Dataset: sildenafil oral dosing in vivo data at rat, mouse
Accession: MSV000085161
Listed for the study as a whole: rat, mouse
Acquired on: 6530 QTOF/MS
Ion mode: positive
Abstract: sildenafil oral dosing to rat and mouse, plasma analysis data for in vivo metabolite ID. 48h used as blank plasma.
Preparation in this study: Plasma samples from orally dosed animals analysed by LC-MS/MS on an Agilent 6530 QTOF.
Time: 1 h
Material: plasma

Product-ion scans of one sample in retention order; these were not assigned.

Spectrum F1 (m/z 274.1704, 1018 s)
```
105.0670 = 443
108.9847 = 311
109.0984 = 506
113.9732 = 257
116.9190 = 212
118.9129 = 436
119.0809 = 241
123.0799 = 242
123.1113 = 174
124.0609 = 182
130.0798 = 171
131.0255 = 186
134.8933 = 369
135.1059 = 193
140.9483 = 187
144.9077 = 222
144.9617 = 615
145.9599 = 200
146.9574 = 282
147.9527 = 176
172.9489 = 999
174.9546 = 745
```

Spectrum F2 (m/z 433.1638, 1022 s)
```
124.0836 = 55
163.0831 = 32
166.0973 = 187
170.0463 = 52
181.0844 = 47
185.0346 = 36
212.1066 = 34
213.0896 = 97
214.1012 = 38
226.0845 = 103
227.0858 = 75
248.0793 = 43
255.1241 = 455
256.1094 = 114
257.0974 = 35
283.1179 = 510
284.1182 = 192
284.1950 = 42
285.1373 = 36
299.1115 = 999
299.2026 = 70
300.1120 = 218
```

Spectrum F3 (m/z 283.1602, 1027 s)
```
105.0704 = 499
107.0436 = 534
109.0606 = 999
109.0998 = 553
115.0735 = 444
120.0801 = 639
121.0963 = 353
123.0809 = 639
123.9558 = 618
128.0611 = 505
130.0787 = 622
135.0786 = 580
140.9587 = 363
142.0395 = 561
152.9027 = 429
160.1285 = 353
160.9611 = 509
167.0304 = 538
181.0825 = 419
189.8872 = 511
194.9764 = 347
266.1306 = 499
```

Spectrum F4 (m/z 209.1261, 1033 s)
```
101.9720 = 308
102.0092 = 276
102.0408 = 364
104.0588 = 999
107.0869 = 281
108.0485 = 544
114.9906 = 255
116.0574 = 266
117.0692 = 658
118.9008 = 331
119.0801 = 316
120.0843 = 395
122.9669 = 436
127.0582 = 453
130.0753 = 555
131.0179 = 507
131.9157 = 324
132.8955 = 519
132.9264 = 274
134.8940 = 575
138.0590 = 416
138.0925 = 507
```

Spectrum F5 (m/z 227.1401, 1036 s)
```
100.9503 = 587
101.0798 = 221
101.9615 = 214
105.0712 = 468
107.8970 = 230
108.9849 = 372
109.0620 = 999
109.0938 = 410
112.9539 = 252
114.0388 = 187
114.0876 = 220
117.0687 = 186
118.9221 = 299
119.0795 = 235
121.0711 = 330
123.0765 = 807
125.0911 = 187
130.0776 = 284
135.0757 = 205
141.0153 = 234
144.9567 = 326
184.0938 = 194
```

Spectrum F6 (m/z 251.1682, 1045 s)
```
101.0608 = 266
103.0627 = 369
105.0682 = 770
107.0844 = 599
108.0783 = 286
109.0623 = 999
112.0806 = 307
116.0587 = 267
117.0689 = 280
118.0668 = 283
119.0847 = 673
122.1010 = 424
123.0797 = 519
129.0621 = 311
129.9964 = 362
130.0645 = 368
130.8980 = 417
137.0562 = 434
137.0829 = 364
150.0424 = 297
161.0816 = 384
178.1184 = 280
```

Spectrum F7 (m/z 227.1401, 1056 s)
```
100.9323 = 546
100.9670 = 205
102.9511 = 96
108.9793 = 150
114.0254 = 181
120.0422 = 173
120.9472 = 79
121.0936 = 122
123.0712 = 150
128.0626 = 93
130.0665 = 108
131.0771 = 301
134.8862 = 141
137.0946 = 215
139.0875 = 97
144.9593 = 999
152.9037 = 148
155.0607 = 137
155.0882 = 88
166.0742 = 107
172.9554 = 112
185.1139 = 114
```

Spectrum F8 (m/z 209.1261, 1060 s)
```
102.9930 = 587
104.0594 = 981
105.0688 = 999
107.0821 = 971
108.0795 = 620
109.1025 = 410
111.0412 = 781
115.0494 = 413
116.9889 = 342
119.0803 = 504
123.0795 = 267
130.0351 = 276
132.0489 = 473
134.0522 = 358
134.9079 = 169
135.1009 = 373
139.0520 = 433
139.0901 = 197
147.1142 = 321
150.0864 = 213
167.0684 = 219
183.0741 = 407
```

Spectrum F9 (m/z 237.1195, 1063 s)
```
102.0298 = 626
105.0043 = 339
105.0690 = 999
108.9815 = 328
117.0676 = 567
118.9174 = 739
119.0889 = 369
123.0502 = 309
123.0769 = 308
129.0714 = 456
133.0867 = 282
134.8899 = 419
135.0763 = 969
135.1032 = 396
136.0845 = 276
138.9158 = 419
139.0549 = 451
143.0653 = 340
147.0995 = 474
149.0949 = 376
151.0625 = 342
156.0888 = 330
```

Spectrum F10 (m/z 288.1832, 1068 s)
```
100.9291 = 589
101.0562 = 499
104.0588 = 534
105.0665 = 718
107.0892 = 539
109.0644 = 705
113.9546 = 521
114.9659 = 999
119.0872 = 864
121.0941 = 327
128.0671 = 339
128.8762 = 438
132.0511 = 442
149.0936 = 597
152.8970 = 410
155.8976 = 446
161.1238 = 364
169.0817 = 412
173.0907 = 326
178.0739 = 383
202.0819 = 582
207.0817 = 685
```

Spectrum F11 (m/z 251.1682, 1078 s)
```
100.9344 = 407
100.9717 = 267
100.9930 = 249
105.0700 = 552
107.0831 = 287
114.9945 = 293
116.0609 = 658
117.0649 = 228
118.9151 = 318
119.0428 = 245
119.0839 = 999
120.0569 = 342
122.0538 = 376
123.0822 = 510
128.9944 = 321
129.0666 = 304
131.0480 = 275
132.9743 = 308
135.0049 = 307
135.0783 = 769
150.9410 = 280
158.0684 = 195
```

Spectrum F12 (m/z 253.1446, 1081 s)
```
105.0680 = 159
107.0861 = 65
108.9852 = 48
109.1033 = 57
111.0376 = 77
115.0657 = 51
116.0604 = 108
117.0648 = 60
119.0865 = 215
121.0640 = 107
121.0987 = 50
123.0780 = 164
123.1078 = 71
125.0546 = 61
131.0788 = 96
135.0755 = 361
140.1327 = 49
144.9612 = 999
145.0712 = 61
153.0618 = 54
159.0760 = 75
172.9564 = 715
```

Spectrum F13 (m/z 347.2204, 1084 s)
```
109.0636 = 999
110.0657 = 219
111.0713 = 134
112.8929 = 59
119.0817 = 209
123.0799 = 144
131.0875 = 196
137.0656 = 68
145.0984 = 67
146.1049 = 98
155.0822 = 78
158.0548 = 69
159.1154 = 189
168.0925 = 152
168.1733 = 88
169.1001 = 92
171.1122 = 75
173.1369 = 62
177.9410 = 60
198.0865 = 70
209.1229 = 130
232.0960 = 62
```

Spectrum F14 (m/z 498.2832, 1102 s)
```
110.0258 = 548
117.0623 = 467
119.0817 = 749
135.1070 = 428
144.0866 = 521
159.0896 = 408
185.1308 = 409
197.1248 = 408
209.1321 = 625
210.1342 = 453
225.1619 = 671
229.1546 = 667
231.0104 = 545
238.1667 = 511
239.1330 = 615
251.9033 = 670
265.1965 = 461
267.1689 = 575
269.2050 = 442
270.1927 = 999
280.2079 = 467
328.7818 = 427
```

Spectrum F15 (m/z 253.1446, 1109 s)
```
105.0685 = 200
108.0004 = 93
108.9788 = 40
109.0127 = 55
109.0645 = 43
109.1018 = 48
110.9864 = 49
116.9981 = 54
119.0813 = 93
121.0681 = 38
123.0812 = 122
132.0740 = 48
133.1018 = 51
135.0797 = 35
144.0901 = 38
144.9603 = 960
159.1196 = 66
160.0861 = 53
172.9545 = 999
173.0449 = 49
182.9059 = 54
191.1122 = 61
```

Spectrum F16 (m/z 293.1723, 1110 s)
```
103.0519 = 296
108.9901 = 337
109.0667 = 680
109.0909 = 556
110.0658 = 999
116.0584 = 300
119.0804 = 807
123.0837 = 701
125.0602 = 333
128.9521 = 348
130.0269 = 436
131.0848 = 466
131.1044 = 322
134.8871 = 346
144.0929 = 383
145.1028 = 542
147.0854 = 317
149.0898 = 529
155.0799 = 421
188.0267 = 286
188.8934 = 437
213.9878 = 506
```

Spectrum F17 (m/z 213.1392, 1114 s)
```
100.9299 = 239
100.9585 = 243
103.0538 = 247
109.0638 = 999
109.0909 = 420
110.0673 = 310
111.0679 = 360
113.0312 = 203
115.0562 = 205
115.0818 = 203
117.0794 = 308
119.0678 = 236
122.9329 = 321
123.0778 = 236
127.0460 = 284
131.9273 = 511
132.8823 = 317
133.9246 = 366
135.1187 = 198
139.9761 = 224
141.0483 = 415
159.0784 = 287
```

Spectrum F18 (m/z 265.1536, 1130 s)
```
100.9327 = 281
105.0335 = 463
105.0707 = 992
109.0676 = 937
109.0980 = 252
115.0530 = 285
117.0742 = 999
118.0846 = 371
119.0983 = 226
120.9452 = 313
121.0610 = 773
123.0759 = 422
130.0682 = 498
131.9332 = 276
133.1026 = 248
136.9262 = 311
144.9128 = 543
145.1032 = 424
149.0996 = 258
152.9868 = 370
177.0456 = 358
200.9263 = 254
```

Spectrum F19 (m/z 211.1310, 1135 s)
```
101.0361 = 300
105.0751 = 845
107.0832 = 419
109.0640 = 722
114.0390 = 810
115.0483 = 473
116.0513 = 552
119.0843 = 953
122.9737 = 311
123.0725 = 666
129.0628 = 539
129.0868 = 307
131.9220 = 999
131.9509 = 394
149.0806 = 767
154.0575 = 320
157.0902 = 456
160.0916 = 593
165.0258 = 319
184.1164 = 602
185.0589 = 497
192.0599 = 299
```

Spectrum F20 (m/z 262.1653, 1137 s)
```
100.9272 = 459
105.0715 = 999
105.1269 = 156
108.0838 = 224
111.0850 = 416
114.9965 = 295
119.0821 = 326
121.0936 = 400
123.0789 = 757
134.8878 = 210
136.0744 = 208
138.9176 = 257
144.0910 = 190
149.9527 = 347
164.8755 = 206
176.9498 = 360
188.0809 = 241
190.8444 = 204
198.0776 = 170
220.0683 = 256
225.1049 = 190
237.0623 = 168
```

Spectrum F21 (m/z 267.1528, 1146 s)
```
100.9314 = 937
102.9929 = 526
104.0448 = 414
105.0736 = 534
109.0566 = 528
119.0867 = 343
120.9526 = 478
123.0807 = 999
123.1153 = 494
133.0634 = 499
133.1052 = 391
134.8911 = 730
145.0935 = 341
151.0637 = 356
152.9058 = 379
153.0786 = 323
155.1304 = 375
157.0998 = 584
160.9102 = 329
170.0635 = 372
180.0803 = 391
185.0417 = 396
```

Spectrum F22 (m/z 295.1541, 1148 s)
```
100.9277 = 370
102.9809 = 368
105.0691 = 942
109.0596 = 653
109.1026 = 380
111.0417 = 712
111.0692 = 402
113.0538 = 377
119.0886 = 999
121.0416 = 409
123.0775 = 849
128.0811 = 415
131.0863 = 736
136.9268 = 506
137.0980 = 821
158.1025 = 450
165.0545 = 414
180.0884 = 362
180.8728 = 454
195.0762 = 336
226.1188 = 323
233.1923 = 337
```

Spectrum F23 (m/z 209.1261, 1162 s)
```
103.0076 = 321
105.0707 = 999
105.0956 = 329
107.0395 = 347
109.0628 = 369
113.9629 = 136
115.0493 = 207
116.9802 = 122
117.0629 = 138
120.0827 = 295
120.1185 = 122
120.9657 = 163
121.0884 = 267
122.0732 = 216
125.0170 = 183
127.0527 = 325
135.0761 = 220
136.0687 = 319
142.0768 = 141
151.0648 = 142
167.0768 = 544
182.1120 = 124
```

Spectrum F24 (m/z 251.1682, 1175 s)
```
100.9301 = 335
101.0480 = 311
105.0704 = 444
107.0842 = 600
109.0710 = 442
114.9993 = 322
116.9917 = 513
119.0846 = 999
123.0761 = 642
128.0653 = 447
129.0651 = 275
130.9223 = 607
131.0900 = 350
132.0784 = 490
136.0729 = 309
136.9071 = 594
141.0623 = 286
144.0864 = 318
146.0794 = 326
147.1191 = 535
160.1096 = 407
162.0844 = 403
```

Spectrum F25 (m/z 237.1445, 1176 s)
```
102.9937 = 393
105.0688 = 999
106.0356 = 125
107.0827 = 240
110.0952 = 203
116.9836 = 158
118.9153 = 170
119.0071 = 183
123.0786 = 403
123.1094 = 172
127.0597 = 177
128.0471 = 121
130.9094 = 219
141.0676 = 114
146.0167 = 218
146.9568 = 261
151.0426 = 133
156.0739 = 113
156.9131 = 171
164.0433 = 259
166.0693 = 247
180.0774 = 125
```

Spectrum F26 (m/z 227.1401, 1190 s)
```
100.9351 = 241
103.0077 = 122
104.9684 = 158
105.0690 = 215
107.0854 = 169
108.9836 = 963
109.0579 = 170
110.1049 = 120
111.0775 = 109
117.0675 = 120
119.0831 = 125
120.9831 = 166
122.9392 = 117
123.0796 = 111
130.0667 = 567
130.1184 = 119
130.9301 = 105
131.9312 = 129
135.0988 = 190
141.0683 = 109
144.9593 = 999
155.0826 = 201
```

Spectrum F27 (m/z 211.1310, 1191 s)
```
102.0285 = 999
102.0853 = 213
105.0372 = 224
105.0645 = 334
108.0958 = 173
114.9613 = 430
115.0563 = 587
116.0507 = 619
119.0880 = 636
120.1167 = 201
123.0458 = 258
129.9319 = 188
131.9301 = 302
133.9102 = 233
134.8841 = 296
140.0428 = 339
157.0910 = 194
159.0951 = 290
165.0657 = 179
173.0274 = 470
177.0528 = 274
182.0369 = 201
```

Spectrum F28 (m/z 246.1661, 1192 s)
```
100.9319 = 999
103.0324 = 318
106.0630 = 519
107.0788 = 308
109.0610 = 824
109.0858 = 311
111.0475 = 270
112.9898 = 274
116.0468 = 269
117.0637 = 240
123.0829 = 235
125.0998 = 328
132.0772 = 294
133.1023 = 269
134.0909 = 273
134.8918 = 281
136.9260 = 236
145.1125 = 238
151.1219 = 374
153.0457 = 310
169.8738 = 267
188.1301 = 392
```

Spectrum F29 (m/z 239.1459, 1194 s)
```
105.0710 = 999
105.9227 = 178
108.0471 = 137
108.0839 = 149
109.0635 = 224
109.0972 = 646
112.9599 = 342
116.0606 = 155
116.9927 = 283
118.9789 = 145
119.0135 = 136
121.0997 = 241
123.0425 = 180
123.0799 = 301
131.0780 = 140
131.9069 = 164
136.0736 = 126
139.0459 = 128
140.0446 = 167
152.9005 = 317
155.1114 = 271
158.1010 = 159
```

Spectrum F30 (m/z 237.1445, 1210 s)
```
100.9302 = 313
100.9726 = 514
102.9953 = 344
103.0579 = 419
104.0585 = 229
105.0690 = 999
107.0794 = 610
118.0629 = 221
119.0896 = 643
120.9127 = 291
120.9480 = 519
123.0817 = 998
125.0815 = 282
134.8892 = 432
137.0864 = 333
139.0497 = 264
151.0672 = 397
155.1238 = 377
164.0438 = 318
179.0499 = 229
179.1247 = 280
211.0612 = 429
```

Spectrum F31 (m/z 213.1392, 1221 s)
```
100.9269 = 324
105.0694 = 999
108.0499 = 326
109.0626 = 307
112.9617 = 247
115.0548 = 750
116.0541 = 387
117.0647 = 697
118.9167 = 257
120.9573 = 227
121.0870 = 480
122.9394 = 222
122.9685 = 653
122.9964 = 181
130.0577 = 208
131.0470 = 355
131.9258 = 691
140.0438 = 508
144.0893 = 190
153.0669 = 281
165.0262 = 202
167.0610 = 191
```

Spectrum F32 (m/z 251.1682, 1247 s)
```
103.0161 = 296
103.0529 = 409
104.0559 = 713
105.0689 = 630
106.0696 = 816
108.9087 = 557
109.0624 = 659
114.9948 = 306
116.9897 = 630
119.0846 = 999
121.0968 = 531
123.0760 = 621
129.0694 = 304
130.9421 = 339
133.1004 = 342
133.9301 = 480
134.8931 = 460
144.0452 = 482
148.9852 = 293
149.9087 = 436
177.0451 = 423
179.0727 = 350
```

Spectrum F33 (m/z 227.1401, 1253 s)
```
100.9306 = 276
100.9586 = 374
105.0707 = 243
108.9833 = 562
109.0600 = 84
109.1008 = 114
111.0822 = 79
117.0644 = 98
118.0681 = 97
120.0916 = 160
120.9718 = 96
122.9359 = 79
123.0776 = 312
129.0642 = 95
132.8943 = 81
134.8936 = 94
142.0725 = 143
144.0980 = 99
144.9582 = 999
145.9600 = 73
172.9544 = 463
173.0150 = 127
```

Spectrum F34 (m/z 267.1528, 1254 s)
```
101.0011 = 238
105.0707 = 999
107.0830 = 366
107.1003 = 234
108.0390 = 232
111.0470 = 317
112.9936 = 271
119.0871 = 631
120.9816 = 313
121.1027 = 216
123.0773 = 292
129.0676 = 361
130.8890 = 263
132.8936 = 564
133.0980 = 375
134.9627 = 303
135.0729 = 238
135.1157 = 240
150.9053 = 487
155.0646 = 297
155.0914 = 410
163.1079 = 240
```

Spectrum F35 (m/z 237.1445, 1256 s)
```
100.9267 = 366
102.9992 = 210
103.0551 = 203
105.0677 = 615
106.0369 = 182
108.0831 = 274
109.0612 = 152
115.0534 = 211
116.9930 = 223
119.0160 = 224
119.0829 = 345
123.0792 = 999
127.1210 = 185
129.0650 = 226
130.0668 = 234
131.0514 = 235
131.9214 = 356
140.0553 = 270
146.0130 = 181
159.0732 = 338
172.1093 = 150
180.0568 = 231
```

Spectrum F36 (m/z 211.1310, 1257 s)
```
100.0147 = 286
102.0318 = 465
105.0742 = 999
107.0801 = 525
109.0625 = 362
115.0491 = 690
116.0614 = 419
117.0710 = 817
118.0810 = 322
118.9222 = 455
119.0818 = 809
119.9732 = 299
120.9567 = 695
120.9870 = 413
121.0963 = 329
123.0734 = 788
134.8913 = 350
134.9995 = 341
138.8875 = 624
149.0605 = 701
154.9686 = 300
171.1075 = 442
```

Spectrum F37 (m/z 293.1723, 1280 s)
```
105.0605 = 395
108.0815 = 634
109.0639 = 681
117.0626 = 469
119.0802 = 564
121.0628 = 497
123.0761 = 445
129.0589 = 448
134.8948 = 386
135.0792 = 441
135.1030 = 694
136.9291 = 362
144.9126 = 525
145.0997 = 440
145.1237 = 437
147.1079 = 999
157.1040 = 728
158.0715 = 995
163.1171 = 449
188.0244 = 567
191.1219 = 383
210.1062 = 564
```

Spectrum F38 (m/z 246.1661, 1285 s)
```
100.9289 = 999
103.0531 = 339
105.0689 = 606
107.0476 = 747
107.0826 = 491
109.0864 = 355
120.0869 = 414
123.0768 = 510
125.0098 = 304
125.1006 = 277
129.0719 = 598
131.0780 = 689
131.9305 = 261
133.9260 = 443
134.0940 = 302
140.0775 = 278
144.0921 = 311
147.1165 = 318
170.0822 = 378
175.1069 = 352
181.8600 = 317
218.0765 = 282
```

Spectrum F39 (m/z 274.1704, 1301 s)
```
100.9320 = 269
105.0275 = 201
105.0698 = 173
107.0848 = 130
109.0936 = 183
113.0889 = 233
114.9451 = 132
114.9829 = 135
119.0922 = 121
123.0840 = 538
137.0614 = 182
141.0684 = 224
144.9592 = 455
146.9568 = 201
147.0466 = 282
148.9062 = 159
166.0712 = 156
171.0735 = 157
172.9590 = 999
174.9531 = 879
184.9223 = 194
188.1086 = 134
```

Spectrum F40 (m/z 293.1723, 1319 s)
```
102.9968 = 607
107.0808 = 665
108.0843 = 351
113.9626 = 316
113.9971 = 324
115.9702 = 328
121.0569 = 477
121.0877 = 603
122.0734 = 550
123.0752 = 825
124.0789 = 436
124.9657 = 527
134.8861 = 507
142.0881 = 434
152.9156 = 593
162.0904 = 936
188.9001 = 328
191.1491 = 316
195.0110 = 386
200.1335 = 999
208.1724 = 387
236.1199 = 616
```

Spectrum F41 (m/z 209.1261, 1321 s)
```
102.0031 = 206
103.0562 = 636
104.0450 = 275
105.0306 = 383
105.0732 = 999
107.0652 = 261
108.0517 = 182
111.0037 = 240
111.0260 = 188
112.9612 = 274
115.0485 = 188
118.9146 = 230
119.0840 = 506
123.0646 = 205
130.0664 = 287
131.0751 = 180
134.0956 = 171
134.8908 = 388
152.9051 = 227
153.0890 = 263
165.0551 = 288
197.1307 = 260
```

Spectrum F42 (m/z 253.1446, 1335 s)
```
105.0668 = 140
108.9920 = 116
109.1012 = 49
111.0392 = 82
116.0612 = 45
116.9917 = 79
119.0096 = 64
119.0822 = 167
121.1029 = 53
123.0813 = 133
126.9445 = 49
129.0701 = 63
133.0590 = 94
135.0744 = 105
135.9968 = 52
137.0945 = 105
142.0762 = 109
144.9602 = 874
145.0615 = 48
161.0882 = 53
172.9539 = 999
212.1035 = 47
```

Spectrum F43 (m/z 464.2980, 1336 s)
```
109.0966 = 640
111.0775 = 721
121.0991 = 425
131.0811 = 831
146.1078 = 439
149.0933 = 607
155.0799 = 401
157.1020 = 541
159.1125 = 838
171.1198 = 410
175.1130 = 514
176.0712 = 411
183.1127 = 462
185.0990 = 429
185.1358 = 436
193.1059 = 594
197.1364 = 768
211.1438 = 561
227.1392 = 999
235.1458 = 667
240.0986 = 411
251.1870 = 425
```

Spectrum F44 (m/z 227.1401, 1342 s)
```
100.9367 = 474
105.0683 = 427
105.9490 = 203
107.0792 = 139
108.9110 = 166
108.9813 = 999
109.0627 = 718
109.1024 = 203
109.9847 = 147
111.9810 = 137
115.0549 = 170
116.9910 = 182
118.9219 = 360
119.0897 = 239
121.0990 = 258
122.9451 = 282
123.0838 = 470
123.1153 = 140
144.9591 = 529
145.0852 = 144
160.1151 = 172
172.9586 = 140
```

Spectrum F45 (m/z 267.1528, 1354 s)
```
104.0645 = 694
105.0681 = 686
109.0680 = 933
112.9611 = 393
113.0600 = 291
117.0688 = 320
118.9353 = 422
121.0963 = 444
122.0773 = 631
123.0816 = 999
124.0823 = 309
129.0672 = 287
133.0960 = 531
135.9638 = 290
136.8632 = 288
155.0904 = 477
157.1020 = 321
160.0864 = 275
161.0951 = 269
171.1115 = 362
173.0829 = 274
191.8963 = 426
```

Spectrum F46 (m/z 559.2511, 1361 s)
```
154.9854 = 136
186.0249 = 118
298.0702 = 115
305.0988 = 144
325.1192 = 234
335.1071 = 130
345.1269 = 125
403.1806 = 122
408.1897 = 132
420.1835 = 130
421.2088 = 191
425.1706 = 217
438.2073 = 999
439.2089 = 279
440.2002 = 130
464.1888 = 219
482.1951 = 700
483.1959 = 134
484.2399 = 160
500.1969 = 134
502.2433 = 512
520.2181 = 222
```

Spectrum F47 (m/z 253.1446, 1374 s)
```
105.0675 = 241
108.9784 = 105
111.0384 = 99
111.0720 = 123
116.9871 = 71
117.0694 = 59
119.0795 = 103
123.0828 = 94
130.9888 = 53
131.0863 = 120
134.0928 = 59
134.8893 = 108
135.0857 = 54
144.9602 = 999
145.0652 = 94
151.0801 = 60
156.0372 = 59
166.0667 = 51
172.9546 = 840
173.0335 = 62
174.9785 = 54
242.0651 = 60
```

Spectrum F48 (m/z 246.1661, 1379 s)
```
100.9272 = 999
105.0716 = 863
109.0680 = 686
111.0458 = 191
112.9767 = 266
114.9651 = 304
120.0858 = 408
121.0600 = 347
131.0713 = 506
134.0932 = 208
140.0418 = 286
140.9141 = 206
143.8870 = 204
145.0946 = 332
145.9007 = 229
149.1156 = 247
152.8994 = 247
170.0983 = 305
170.1360 = 211
197.0246 = 292
220.0687 = 192
228.1339 = 231
```

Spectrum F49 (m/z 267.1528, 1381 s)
```
100.9300 = 240
105.0707 = 873
107.0848 = 999
107.1155 = 251
111.0406 = 332
111.9496 = 310
119.0834 = 370
120.9560 = 240
121.0670 = 310
121.1002 = 390
126.0932 = 269
132.9370 = 272
133.0974 = 509
133.1299 = 245
135.0843 = 341
135.1176 = 310
136.0830 = 263
137.0950 = 300
145.0959 = 314
163.9841 = 230
173.0876 = 270
221.0608 = 234
```

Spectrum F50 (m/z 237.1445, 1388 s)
```
102.9947 = 177
103.0604 = 130
105.0680 = 999
107.0786 = 269
109.0639 = 125
114.9467 = 147
117.0040 = 187
118.0266 = 191
119.0890 = 365
121.0651 = 186
121.0991 = 392
123.0812 = 599
125.0388 = 155
126.0110 = 176
128.0677 = 153
129.0623 = 286
137.0890 = 165
139.0625 = 144
153.0614 = 192
164.0683 = 195
166.0769 = 133
174.0370 = 144
```

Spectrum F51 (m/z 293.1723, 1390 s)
```
100.9324 = 237
106.0330 = 329
109.0636 = 663
110.0931 = 244
115.0557 = 243
116.9984 = 346
123.0824 = 999
135.0760 = 275
138.9932 = 396
139.9939 = 249
141.0677 = 268
151.0058 = 296
157.1009 = 415
159.1100 = 780
162.8261 = 292
163.1086 = 316
181.1403 = 300
192.0207 = 285
202.9729 = 381
250.0728 = 225
252.1444 = 461
276.1515 = 254
```

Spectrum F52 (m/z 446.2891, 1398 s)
```
105.0695 = 518
119.0897 = 566
120.0846 = 812
121.0980 = 575
121.1160 = 460
129.0648 = 605
135.1193 = 466
145.0977 = 720
160.1165 = 568
173.1208 = 538
176.1093 = 519
181.1031 = 529
189.1227 = 846
194.1006 = 696
206.0541 = 788
212.1508 = 507
215.1793 = 999
227.1028 = 666
268.1919 = 584
286.1643 = 744
286.8975 = 724
295.0831 = 500
```

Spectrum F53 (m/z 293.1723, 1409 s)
```
103.0058 = 365
103.0483 = 318
105.0325 = 666
106.0356 = 400
106.0684 = 999
109.0959 = 466
110.0638 = 665
112.9882 = 388
115.9794 = 322
116.0533 = 819
119.0073 = 368
119.0903 = 420
123.0820 = 539
124.0826 = 507
127.0709 = 429
129.0513 = 687
133.0296 = 388
133.1030 = 756
134.8947 = 349
140.0461 = 652
144.0976 = 472
194.0267 = 412
```

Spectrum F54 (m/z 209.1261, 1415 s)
```
102.9920 = 592
103.0459 = 469
104.0579 = 999
105.0719 = 380
106.0615 = 362
107.0578 = 594
109.0626 = 300
109.9645 = 303
111.0627 = 713
114.9644 = 404
118.9139 = 991
120.9528 = 457
121.0604 = 470
122.0969 = 635
122.1327 = 297
123.0523 = 475
123.0747 = 380
133.9273 = 375
134.0564 = 268
152.0612 = 286
173.9644 = 418
207.0919 = 398
```

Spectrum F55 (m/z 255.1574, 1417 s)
```
105.0706 = 130
107.0837 = 77
108.9819 = 164
109.0984 = 33
119.0900 = 32
120.9498 = 34
121.0623 = 35
123.0818 = 73
135.0810 = 490
136.0827 = 73
144.9593 = 999
145.0976 = 39
145.9633 = 50
146.9554 = 144
159.1150 = 33
172.9548 = 864
173.0715 = 34
173.9591 = 88
174.9507 = 255
```

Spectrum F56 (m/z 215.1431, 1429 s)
```
100.9673 = 792
105.0680 = 387
106.0736 = 498
107.0846 = 664
108.0748 = 443
109.0976 = 458
111.9707 = 375
112.9192 = 371
115.0543 = 669
119.0832 = 999
120.9656 = 553
122.9398 = 456
123.0825 = 939
128.0594 = 758
129.0679 = 427
132.0843 = 369
141.0441 = 472
143.0844 = 708
144.0746 = 689
156.0823 = 390
160.1063 = 499
200.1457 = 580
```

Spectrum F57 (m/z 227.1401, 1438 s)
```
100.9305 = 406
100.9554 = 328
100.9813 = 153
101.9638 = 466
104.0604 = 151
104.9601 = 198
106.0729 = 183
107.0699 = 253
108.0424 = 159
108.9836 = 396
109.0628 = 146
109.0956 = 174
118.0622 = 225
119.0908 = 164
121.0817 = 400
123.0769 = 661
123.1125 = 161
124.0790 = 219
136.0815 = 212
144.9594 = 999
152.0561 = 169
200.1398 = 172
```

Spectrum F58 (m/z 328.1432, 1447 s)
```
101.0224 = 999
105.0740 = 178
106.0721 = 288
109.0636 = 288
112.8973 = 128
113.9724 = 136
116.9800 = 195
117.0168 = 392
121.1004 = 266
123.0747 = 333
128.8691 = 289
131.0681 = 125
139.0736 = 288
150.0879 = 220
159.0721 = 274
161.0297 = 150
161.0956 = 243
164.0139 = 165
172.8605 = 266
183.0074 = 344
197.1362 = 129
207.1090 = 142
```

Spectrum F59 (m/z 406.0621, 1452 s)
```
105.0673 = 168
110.9757 = 398
113.9646 = 679
121.0982 = 239
122.9839 = 193
123.0716 = 402
126.9575 = 398
128.0360 = 166
166.1011 = 232
167.0946 = 178
174.9373 = 182
189.0378 = 187
191.0748 = 190
212.0652 = 162
226.0947 = 195
249.0977 = 172
255.1125 = 949
267.0748 = 180
283.1167 = 370
299.1128 = 999
300.1194 = 169
365.0878 = 170
```

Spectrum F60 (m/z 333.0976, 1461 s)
```
101.1000 = 530
111.0488 = 670
111.0779 = 999
112.9942 = 530
113.8752 = 621
114.9474 = 552
115.9582 = 728
121.0718 = 587
123.0778 = 628
134.0714 = 697
143.0806 = 546
146.0674 = 798
146.0893 = 561
151.1107 = 527
176.0819 = 768
181.0913 = 612
188.9009 = 684
193.0863 = 527
199.1163 = 545
205.8022 = 945
223.0865 = 567
256.8589 = 594
```
